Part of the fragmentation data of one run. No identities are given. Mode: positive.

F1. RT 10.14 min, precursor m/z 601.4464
601.4464 62
413.3712 64
412.3676 317
412.3147 13
411.3643 1000
318.1769 45
317.1733 210
81.0731 12

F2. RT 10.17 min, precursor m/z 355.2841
355.2827 1000
354.4124 148
354.3820 62

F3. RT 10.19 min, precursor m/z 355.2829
355.4228 50
355.3849 52
355.2847 1000
354.3704 104

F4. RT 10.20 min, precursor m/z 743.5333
737.5060 699
680.4644 351
679.4709 870
621.4241 920
612.9174 329
612.4139 252
564.3836 303
563.3786 766
554.3753 583
525.8535 594
525.3550 390
505.3410 567
496.8382 246
496.3349 803
467.8109 483
467.3076 737
447.2964 1000
438.7924 279
438.2898 609
411.3697 333
409.7695 272
409.2678 756
389.2549 729
380.7524 375
380.2492 726
351.2267 425
342.2238 269
322.2036 329
313.2017 431
244.1682 288
233.1751 417
186.1249 759
175.1331 952
157.1241 748
117.0929 811
108.0877 241

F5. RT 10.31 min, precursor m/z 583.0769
581.4838 300
564.3793 251
563.3704 360
558.0198 823
506.3419 247
505.3353 362
503.3187 234
496.3307 243
467.3109 362
448.2973 268
447.2959 1000
445.2785 210
438.7955 280
438.2832 479
413.3808 276
409.7675 249
409.2700 506
395.3673 236
390.2560 321
389.2476 531
380.7477 243
380.2480 366
351.2278 230
331.2093 247
313.2003 196
261.1347 212
249.0658 199
232.1149 442
203.0950 220
199.1478 191
186.1244 268
175.1329 337
174.0748 239
157.1071 321
117.0928 601
115.0746 362

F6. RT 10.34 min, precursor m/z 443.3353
443.3360 1000
441.3289 43
389.1685 70
315.0993 86
259.0345 73
179.0692 67
177.0352 37
149.0589 36

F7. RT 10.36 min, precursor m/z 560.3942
560.3934 1000
557.4332 24
525.2761 21
481.2574 24
177.1130 25
166.0926 30
144.0800 30
133.0866 45

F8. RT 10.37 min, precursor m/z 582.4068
582.4081 1000
569.3207 36
558.0189 161
467.3041 98
447.2902 78
409.2646 65
389.2562 67
313.1987 41
301.1822 108
177.1123 43
144.0769 57
117.0916 42

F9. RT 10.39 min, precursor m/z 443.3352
443.3355 1000
389.1736 100
333.1040 39
315.0984 40
259.0344 37
179.0692 67

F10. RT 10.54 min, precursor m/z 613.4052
611.5254 129
610.7534 190
610.4247 708
610.0823 1000
609.7498 407
597.3117 111
563.3758 323
539.2766 266
505.3333 340
481.2312 330
447.3055 294
425.1844 163
423.1891 152
389.2522 113
365.1454 207
363.1288 141
349.1348 106
307.1044 215
305.0932 108
262.1287 145
261.1367 139
251.0587 150
249.0628 352
247.0505 188
232.1145 461
211.0293 136
209.0333 283
207.0140 139
204.0900 201
203.0924 416
175.0700 268
174.0738 566
155.0792 180
155.0516 135
117.0909 228

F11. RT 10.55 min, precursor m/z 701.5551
701.5579 1000
701.4548 38
701.3890 26

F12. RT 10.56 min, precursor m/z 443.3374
443.3368 1000
441.3213 47
389.1773 54
315.0972 55
179.0706 31
147.1206 48

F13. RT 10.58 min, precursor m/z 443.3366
443.3368 1000
441.3681 36
441.3175 50
389.1679 59
333.1082 56
315.1004 53
259.0400 40

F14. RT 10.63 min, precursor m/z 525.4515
525.4509 1000
523.6003 81
523.4213 14
522.6025 101

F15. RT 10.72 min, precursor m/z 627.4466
625.5043 149
625.0394 172
624.0350 1000
623.0204 37
621.4213 67
563.3776 97
560.0250 37
554.3747 42
542.0150 102
506.3396 51
505.3311 83
496.3287 46
479.9956 38
467.8173 38
467.3083 71
447.2947 112
438.7914 41
438.2881 65
409.2674 73
389.2536 100
380.2517 44
331.2123 44
317.1717 107
313.1997 57
261.1377 62
249.0641 52
233.1746 61
232.1155 133
204.0915 40
203.0934 100
175.1332 53
175.0708 51
174.0728 161
157.1036 46
155.0793 51
117.0920 55

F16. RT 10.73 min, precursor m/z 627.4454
625.5052 153
625.0382 175
624.0363 1000
623.0386 54
621.4208 138
564.3838 40
563.3792 99
554.3682 49
542.0098 70
505.3347 120
467.3109 74
448.3029 49
447.2957 147
438.7906 41
438.2920 42
429.2862 41
409.2697 73
389.2527 116
380.2437 53
371.2384 48
365.1478 44
331.2114 53
317.1734 65
313.2022 54
261.1344 70
249.0599 65
233.1159 48
232.1151 142
203.0911 65
186.1248 49
175.1344 112
175.0694 52
174.0731 132
157.1052 41
155.0813 90
117.0908 83

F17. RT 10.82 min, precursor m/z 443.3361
443.3356 1000
389.1736 48
315.0986 104
259.0359 37
179.0661 33

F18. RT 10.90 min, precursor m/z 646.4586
621.4180 1000
564.3788 280
563.3797 671
539.2775 209
525.3513 262
506.3421 221
505.3339 703
496.3265 274
467.3111 469
466.3023 232
448.2987 246
447.2976 805
438.7933 276
438.2863 678
409.7718 316
409.2679 707
390.2541 207
389.2517 654
380.7459 220
380.2502 813
371.2396 213
337.1028 824
331.2076 318
313.2023 235
290.1536 258
261.1376 364
249.0604 234
233.1740 344
232.1131 543
175.1334 536
174.0715 552
157.1075 283
155.0795 545
117.0930 552
115.0745 221
87.0456 260

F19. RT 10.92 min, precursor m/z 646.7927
622.4235 388
621.4152 996
563.3792 841
554.3770 290
505.3369 579
496.3329 428
467.8079 371
467.3148 426
447.2960 977
438.7890 423
438.2913 615
409.7716 426
409.2669 583
389.2518 906
387.2333 290
380.7474 366
380.2448 466
371.2397 433
351.2266 364
337.1049 1000
331.2122 309
313.2043 428
290.1559 300
261.1376 426
233.1761 534
232.1151 568
204.0907 297
203.0933 485
186.1254 459
175.1320 568
174.0750 423
157.1034 358
117.0933 801
115.0771 314
99.0828 280
87.0464 398

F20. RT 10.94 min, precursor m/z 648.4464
648.4444 1000
622.4241 43
621.4224 116
564.3804 45
563.3801 80
554.3737 41
525.3544 36
506.3425 52
505.3391 95
496.8390 42
467.8115 34
467.3110 60
448.2988 42
447.2944 138
438.7945 47
438.2899 92
409.2688 64
400.2600 30
389.2537 82
380.2474 60
337.1062 153
331.2143 36
313.2007 42
307.1041 32
233.1760 46
232.1129 50
203.0926 61
186.1230 34
175.1334 64
175.0718 42
174.0712 47
157.1229 33
155.0796 30
117.0910 96
99.0822 33
87.0473 31

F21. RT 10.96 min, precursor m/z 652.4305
649.7892 137
649.4483 388
649.1132 864
648.7815 1000
621.4189 227
597.3119 213
563.3770 232
539.2681 128
505.3358 95
481.2313 106
447.2960 142
425.1808 78
423.1831 122
389.2536 86
365.1475 225
338.1057 187
337.1051 871
309.0995 96
307.1042 148
305.0904 148
291.1557 96
290.1554 113
261.1349 137
251.0558 99
249.0667 186
247.0492 161
233.1115 133
232.1160 254
209.0322 130
207.0165 69
204.0906 186
203.0937 350
183.0776 67
175.0711 103
174.0729 256
155.0799 114

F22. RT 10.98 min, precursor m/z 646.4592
622.4309 224
621.4208 790
564.3801 265
563.3791 911
525.8580 225
525.3547 423
505.3349 831
496.3340 381
487.3262 221
467.8072 225
467.3144 606
448.3002 251
447.2935 1000
438.7897 304
438.2886 487
409.2713 620
390.2554 220
389.2520 803
380.2478 521
371.2420 323
351.2257 367
337.1067 297
331.2124 352
313.1990 325
290.1563 282
233.1743 260
232.1152 470
203.0934 414
186.1253 263
175.1326 586
174.0717 240
157.1040 265
155.0795 252
117.0913 443
115.0768 288
108.0864 238

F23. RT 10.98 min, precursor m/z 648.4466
648.4457 1000
622.4229 40
621.4220 98
564.3829 37
563.3818 86
525.8583 31
525.3521 48
506.3382 32
505.3374 97
496.3304 43
467.8134 44
467.3098 69
448.2981 40
447.2947 155
438.7888 37
438.2893 69
409.7711 32
409.2713 100
389.2506 95
380.7487 39
380.2495 62
371.2436 39
351.2277 36
337.1046 156
331.2120 40
313.2004 55
261.1382 35
249.0658 34
232.1145 73
203.0947 44
186.1243 49
175.1332 47
174.0731 58
157.1039 38
117.0911 64
99.0830 41

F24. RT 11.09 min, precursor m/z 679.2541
677.4719 29
367.1434 58
366.1396 245
365.1365 1000
338.1118 81
337.1063 674
283.2601 46

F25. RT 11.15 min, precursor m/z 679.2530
366.1419 196
365.1370 1000
338.1085 87
337.1041 412
115.9654 22

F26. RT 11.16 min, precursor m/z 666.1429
622.4249 319
621.4203 790
583.3923 202
563.3806 861
554.3773 318
525.3504 274
506.3434 424
505.3368 993
503.3241 280
496.8351 281
496.3332 370
467.8134 234
467.3143 552
448.3029 215
447.2968 1000
438.7891 454
438.2917 670
409.7758 219
409.2674 610
389.2533 875
380.7491 266
380.2474 518
331.2129 238
313.1937 289
233.1757 480
232.1152 325
203.0951 257
186.1230 296
175.1342 556
157.1227 496
117.0915 681
115.0775 508
108.0882 269
99.0817 341
87.0465 204

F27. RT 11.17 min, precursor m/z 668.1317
668.1260 1000
621.4197 160
583.4001 59
564.3881 76
563.3798 186
525.3525 54
505.3383 95
503.3306 42
496.3330 74
467.8147 50
467.3134 92
448.2975 49
447.2950 190
439.2930 43
438.2909 141
409.7724 76
409.2680 132
389.2516 137
380.7495 48
380.2491 151
371.2435 46
365.1348 44
351.2279 59
331.2049 67
322.2027 41
313.1991 70
249.0611 42
233.1759 49
232.1161 45
204.0900 41
203.0928 45
186.1245 98
175.1334 92
174.0721 42
117.0940 97
99.0821 56

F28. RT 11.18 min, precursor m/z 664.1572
622.4213 221
621.4175 734
583.3963 223
564.3839 230
563.3828 736
561.3631 184
554.3709 319
525.3598 250
506.3383 288
505.3349 859
496.8351 270
496.3300 376
467.8165 279
467.3126 627
448.3036 217
447.2941 862
445.2816 220
438.7904 393
438.2903 771
409.7748 288
409.2701 566
390.2578 211
389.2522 1000
380.7487 289
380.2447 329
371.2433 450
351.2275 257
342.2247 203
331.2133 235
313.1964 389
233.1760 383
186.1244 311
175.1337 547
157.1031 302
117.0924 878
99.0808 203

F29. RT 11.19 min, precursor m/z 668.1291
668.1273 1000
622.4248 80
621.4203 188
583.3943 55
564.3841 69
563.3788 198
554.3771 54
525.8567 77
525.3555 92
506.3379 69
505.3353 199
496.8363 72
496.3290 101
467.8125 86
467.3157 140
447.2948 232
438.7931 79
438.2907 198
409.7696 87
409.2682 233
389.2514 170
380.2476 145
371.2430 82
351.2274 64
331.2087 72
313.2037 53
233.1756 68
232.1129 57
215.1446 66
203.0939 72
186.1260 140
175.1313 95
157.1043 92
155.0799 53
117.0919 138
99.0827 69

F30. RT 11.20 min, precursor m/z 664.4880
622.4155 239
621.4233 901
563.3770 821
554.3693 299
525.8552 225
525.3541 404
506.3405 290
505.3372 1000
496.8318 310
496.3339 534
487.3252 199
467.8191 385
467.3118 667
448.2948 204
447.2968 971
438.7919 333
438.2900 718
429.2854 319
409.7719 316
409.2684 548
389.2556 803
380.7468 275
380.2493 577
371.2405 368
351.2281 473
342.2230 225
331.2084 355
313.1970 268
233.1772 344
203.0925 253
186.1231 201
175.1349 540
157.1214 372
117.0912 721
115.0758 194
99.0820 195

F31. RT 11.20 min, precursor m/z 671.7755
669.1299 109
668.7937 334
668.4623 672
668.1296 1000
667.7907 136
667.4601 39
657.3600 58
655.3699 52
622.4277 39
621.4156 131
597.3163 41
563.3777 125
539.2789 52
505.3351 68
447.2909 50
423.1830 63
389.2543 45
367.1462 43
365.1514 107
309.1010 72
307.1036 90
290.1585 80
262.1336 57
261.1378 125
251.0580 40
249.0638 140
247.0484 69
232.1134 62
209.0323 93
204.0931 53
203.0927 125
175.0696 90
174.0728 138
155.0799 94
117.0940 64
99.0809 59

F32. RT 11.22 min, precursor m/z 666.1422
622.4236 309
621.4184 660
564.3839 313
563.3770 701
554.3741 204
525.8526 196
525.3551 335
506.3404 312
505.3376 861
496.8366 239
496.3289 347
467.8140 302
467.3113 588
448.2992 197
447.2955 1000
438.7902 277
438.2907 655
409.7731 175
409.2688 717
390.2532 207
389.2528 680
380.7482 204
380.2490 450
351.2266 271
331.2104 244
313.1997 399
233.1751 299
232.1149 213
186.1238 289
175.1342 560
157.1226 269
157.1046 253
117.0930 475
115.0774 202
108.0873 181
99.0809 196

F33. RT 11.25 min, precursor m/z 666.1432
622.4272 234
621.4214 835
564.3855 249
563.3766 775
554.3759 282
525.3541 288
506.3378 235
505.3351 736
496.8351 361
496.3324 482
467.8123 252
467.3107 582
448.2995 251
447.2950 1000
438.7894 287
438.2903 661
429.2876 175
409.7707 332
409.2689 658
389.2530 937
380.7515 253
380.2475 448
371.2429 311
351.2261 226
342.2216 179
331.2108 358
313.1963 325
233.1751 376
232.1166 192
203.0951 171
186.1243 284
175.1342 459
157.1214 255
157.1043 368
117.0913 683
99.0825 206

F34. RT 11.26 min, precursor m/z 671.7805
669.1318 107
668.7959 442
668.4625 762
668.1294 1000
667.7889 217
655.3564 77
622.4210 38
621.4199 111
599.3159 36
597.3118 67
564.3779 39
563.3796 112
539.2720 85
505.3356 66
481.2282 40
447.2933 60
423.1867 71
389.2475 48
367.1427 47
365.1466 93
307.1047 99
305.0913 35
262.1351 42
261.1362 43
249.0652 124
247.0496 47
233.1136 52
232.1134 123
211.0277 65
209.0324 62
207.0171 44
203.0939 73
175.0699 58
174.0717 139
155.0796 49
117.0928 48

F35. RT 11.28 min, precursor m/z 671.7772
669.1378 128
668.7959 380
668.4635 916
668.1288 1000
667.7963 138
655.3596 54
622.4213 46
621.4163 152
597.3154 72
563.3777 109
541.2770 60
539.2736 80
505.3323 80
481.2322 82
447.2972 55
423.1893 112
389.2499 51
365.1459 119
328.1811 38
307.1032 59
305.0902 36
290.1553 65
262.1345 44
261.1363 82
249.0623 121
247.0496 79
232.1138 87
209.0340 71
204.0939 71
203.0947 126
175.1331 38
175.0704 69
174.0731 109
117.0914 45
99.0830 47
87.0483 44

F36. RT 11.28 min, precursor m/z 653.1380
621.4215 87
563.3782 52
505.3360 74
447.2983 94
429.2807 54
389.2498 96
371.2371 38
338.1085 152
337.1063 1000
291.2139 35
233.1746 131
195.1449 35
186.1226 41
176.1351 40
175.1337 142
166.1295 58
159.1438 32
157.1201 104
137.1075 55
117.0913 237
115.0773 105
108.0874 160
99.0825 47
87.0472 116

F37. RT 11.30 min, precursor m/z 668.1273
668.1285 1000
622.4200 49
621.4214 145
564.3818 53
563.3790 127
554.3728 49
525.8553 44
525.3564 64
506.3439 59
505.3344 159
496.8376 62
496.3341 87
467.8134 52
467.3116 127
448.2971 60
447.2934 164
438.7908 76
438.2889 147
429.2858 38
409.7699 62
409.2678 135
389.2526 136
380.7499 49
380.2463 106
371.2419 52
351.2256 76
331.2081 67
313.2000 54
233.1769 32
233.1109 37
203.0938 40
186.1245 40
175.1341 63
157.1053 52
117.0924 100
99.0821 64

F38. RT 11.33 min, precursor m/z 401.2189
399.3088 1000
399.2476 52
354.6773 59
354.1793 91
353.6785 324
353.1828 286
352.6800 981
347.1442 42
345.6621 46
345.1673 60
344.6643 71
328.0363 52
325.1523 149
317.1349 45
291.0786 57
278.0803 76
271.1127 60
266.1019 142
264.1052 172
250.0605 60
249.0364 45
248.0719 185
246.0919 75
191.1398 95
163.0760 42
159.1194 42
151.9817 54
148.1244 42
147.1192 178
135.9733 46
120.9648 39
118.9683 87
117.9615 53
116.9746 57
115.9641 180

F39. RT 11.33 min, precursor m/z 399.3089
399.3095 1000
373.9700 57
354.6677 39
354.1877 34
353.6806 122
353.1816 181
352.6801 644
344.6626 61
337.9861 35
329.0518 35
325.1514 37
317.1343 38
291.0866 34
278.0804 46
271.1098 53
266.1007 40
265.1023 35
264.1010 159
262.0435 43
249.0775 38
248.0706 86
246.0939 53
230.0614 33
208.0407 33
191.1447 77
147.1176 219
116.9750 111
115.9645 123
95.0872 32

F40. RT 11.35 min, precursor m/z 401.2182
399.3105 1000
399.2133 58
354.6743 43
354.1779 64
353.6797 162
353.1813 238
352.6810 567
345.1693 54
344.6590 48
330.0310 52
328.0378 51
317.1365 39
297.1254 49
291.0787 50
271.1083 87
266.1003 47
265.1027 59
264.1023 148
250.0618 59
248.0721 164
232.0568 43
208.0395 38
191.1441 105
149.9864 40
147.1195 57
133.9751 118
117.9620 69
116.9714 93
115.9663 126

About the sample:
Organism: Homo sapiens
Acquired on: maXis
Preparation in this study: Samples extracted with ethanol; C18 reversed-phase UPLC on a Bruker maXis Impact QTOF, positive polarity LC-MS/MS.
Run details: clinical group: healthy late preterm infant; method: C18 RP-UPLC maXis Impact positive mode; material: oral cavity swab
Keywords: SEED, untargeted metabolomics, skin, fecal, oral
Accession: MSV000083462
